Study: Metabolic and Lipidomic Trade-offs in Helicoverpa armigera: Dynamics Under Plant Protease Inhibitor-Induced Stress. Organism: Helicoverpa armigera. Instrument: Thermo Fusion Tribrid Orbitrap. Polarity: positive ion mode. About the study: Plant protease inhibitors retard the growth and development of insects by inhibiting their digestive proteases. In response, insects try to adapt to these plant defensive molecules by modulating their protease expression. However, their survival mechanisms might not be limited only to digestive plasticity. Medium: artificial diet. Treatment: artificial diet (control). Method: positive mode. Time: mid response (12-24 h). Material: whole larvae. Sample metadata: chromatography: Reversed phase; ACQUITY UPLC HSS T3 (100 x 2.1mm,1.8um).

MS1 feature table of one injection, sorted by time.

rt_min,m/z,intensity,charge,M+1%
9.84,549.452,1.4e5,-,-
9.84,340.358,1.2e5,-,-
9.87,576.470,1.1e6,-,-
9.87,1181.319,3.6e5,2,167
9.87,780.478,3.3e5,-,-
9.87,787.068,2.8e5,-,-
9.87,787.604,2.5e5,-,-
9.87,393.409,2.3e5,-,-
9.87,597.488,2.2e5,-,-
9.87,475.379,1.8e5,-,-
9.87,760.588,1.2e5,-,-
9.90,835.534,8.2e5,1,49
9.90,781.611,5.4e5,-,-
9.90,1192.311,5.1e5,2,166
9.90,857.515,4.4e5,-,-
9.90,1182.278,3.1e5,-,-
9.90,202.078,2.7e5,-,-
9.90,764.559,2.6e5,-,-
9.90,1139.804,2.5e5,-,-
9.90,765.513,2.3e5,-,-
9.90,333.300,2.2e5,-,-
9.90,305.269,2.2e5,-,-
9.90,725.559,2.2e5,-,-
9.90,664.458,1.8e5,-,-
9.90,802.582,1.8e5,-,-
9.90,734.535,1.7e5,-,-
9.90,523.437,1.7e5,-,-
9.90,261.221,1.3e5,-,-
9.93,818.511,1.1e6,1,56
9.93,639.531,9.1e5,1,43
9.93,791.545,7.5e5,2,116
9.93,774.126,5.3e5,-,-
9.93,780.621,4.7e5,1,48
9.93,627.540,4.4e5,-,-
9.93,750.030,4.0e5,2,131
9.93,431.386,3.9e5,-,-
9.93,860.495,3.7e5,-,-
9.93,938.511,3.6e5,1,47
9.93,760.548,3.2e5,1,51
9.93,785.590,2.6e5,-,-
